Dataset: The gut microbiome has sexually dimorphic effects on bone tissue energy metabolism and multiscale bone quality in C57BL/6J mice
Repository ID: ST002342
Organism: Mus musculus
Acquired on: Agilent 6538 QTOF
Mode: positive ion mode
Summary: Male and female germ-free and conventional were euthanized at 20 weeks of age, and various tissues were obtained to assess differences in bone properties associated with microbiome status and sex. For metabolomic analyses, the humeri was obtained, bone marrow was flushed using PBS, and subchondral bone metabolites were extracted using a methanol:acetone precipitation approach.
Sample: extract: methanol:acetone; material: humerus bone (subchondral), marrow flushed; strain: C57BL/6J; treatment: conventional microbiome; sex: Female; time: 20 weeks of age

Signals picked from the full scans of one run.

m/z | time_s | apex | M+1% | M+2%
158.972 | 1221 | 3.3e3 | - | -
113.939 | 1222 | 1.4e3 | - | -
231.900 | 1222 | 1.3e3 | - | -
130.922 | 1223 | 3.7e3 | - | -
285.271 | 1223 | 2.1e3 | - | -
120.964 | 1225 | 6.0e3 | - | -
124.036 | 1225 | 1.1e3 | - | -
148.906 | 1227 | 1.7e3 | - | -
111.011 | 1229 | 1.0e3 | - | -
132.063 | 1230 | 2.0e3 | - | -
132.099 | 1231 | 1.4e3 | - | -
124.986 | 1231 | 1.1e3 | - | -
149.042 | 1233 | 2.3e3 | - | -
142.945 | 1233 | 1.5e3 | - | -
130.982 | 1234 | 2.6e3 | - | -
153.000 | 1234 | 1.6e3 | - | -
126.062 | 1234 | 1.4e3 | - | -
114.955 | 1236 | 3.9e3 | - | -
138.097 | 1236 | 2.4e3 | - | -
239.234 | 1236 | 1.4e3 | - | -
149.901 | 1236 | 1.4e3 | - | -
105.068 | 1236 | 1.2e3 | - | -
141.953 | 1237 | 6.5e3 | - | -
111.943 | 1237 | 2.3e3 | - | -
191.938 | 1237 | 1.6e3 | - | -
150.929 | 1237 | 1.5e3 | - | -
113.939 | 1237 | 1.5e3 | - | -
231.905 | 1237 | 1.4e3 | - | -
215.119 | 1237 | 1.2e3 | - | -
143.995 | 1238 | 1.6e3 | - | -
198.909 | 1238 | 1.4e3 | - | -
236.851 | 1238 | 1.2e3 | - | -
193.928 | 1240 | 2.6e3 | - | -
102.951 | 1240 | 2.2e3 | - | -
248.893 | 1240 | 1.3e3 | - | -
139.002 | 1241 | 2.0e3 | - | -
105.940 | 1241 | 1.8e3 | - | -
100.074 | 1241 | 1.7e3 | - | -
142.958 | 1241 | 1.6e3 | - | -
132.936 | 1241 | 1.6e3 | - | -
285.271 | 1242 | 2.5e3 | - | -
158.959 | 1242 | 2.1e3 | - | -
109.099 | 1242 | 1.0e3 | - | -
160.982 | 1244 | 1.5e3 | - | -
201.883 | 1245 | 2.1e3 | - | -
193.972 | 1245 | 2.0e3 | - | -
111.943 | 1246 | 1.9e3 | - | -
1543.931 | 1246 | 1.2e3 | - | -
149.935 | 1246 | 1.1e3 | - | -
193.991 | 1248 | 2.2e3 | - | -
294.896 | 1248 | 1.3e3 | - | -
266.954 | 1248 | 1.1e3 | - | -
133.008 | 1249 | 1.8e3 | - | -
297.164 | 1249 | 1.6e3 | - | -
381.291 | 1249 | 1.5e3 | - | -
240.953 | 1251 | 1.8e3 | - | -
105.008 | 1251 | 1.4e3 | - | -
110.067 | 1252 | 2.1e3 | - | -
132.099 | 1252 | 1.9e3 | - | -
110.056 | 1252 | 1.7e3 | - | -
295.188 | 1252 | 9.9e2 | - | -
277.210 | 1253 | 1.2e3 | - | -
126.997 | 1253 | 1.2e3 | - | -
110.941 | 1255 | 4.3e3 | - | -
126.062 | 1255 | 1.6e3 | - | -
111.965 | 1255 | 1.5e3 | - | -
176.926 | 1256 | 4.3e3 | - | -
176.986 | 1256 | 1.7e3 | - | -
270.912 | 1256 | 1.6e3 | - | -
231.905 | 1256 | 1.5e3 | - | -
193.923 | 1259 | 2.6e3 | - | -
174.148 | 1259 | 2.1e3 | - | -
134.988 | 1259 | 1.8e3 | - | -
114.088 | 1259 | 1.5e3 | - | -
111.943 | 1260 | 2.0e3 | - | -
138.101 | 1260 | 1.6e3 | - | -
136.996 | 1261 | 5.2e3 | - | -
108.961 | 1261 | 2.5e3 | - | -
149.042 | 1261 | 2.2e3 | - | -
120.078 | 1261 | 1.4e3 | - | -
113.935 | 1263 | 1.2e3 | - | -
250.174 | 1263 | 1.2e3 | - | -
141.953 | 1264 | 5.8e3 | - | -
158.972 | 1264 | 2.8e3 | - | -
193.928 | 1264 | 2.3e3 | - | -
126.965 | 1264 | 1.9e3 | - | -
215.124 | 1264 | 1.8e3 | - | -
148.906 | 1264 | 1.7e3 | - | -
150.929 | 1266 | 1.9e3 | - | -
1521.967 | 1266 | 1.1e3 | - | -
142.974 | 1267 | 2.7e3 | - | -
177.000 | 1267 | 1.3e3 | - | -
105.001 | 1267 | 1.1e3 | - | -
144.990 | 1267 | 1.1e3 | - | -
217.103 | 1271 | 4.5e3 | - | -
161.981 | 1271 | 1.6e3 | - | -
110.974 | 1271 | 1.3e3 | - | -
135.001 | 1271 | 1.2e3 | - | -
220.927 | 1271 | 9.3e2 | - | -
115.975 | 1272 | 2.5e3 | - | -
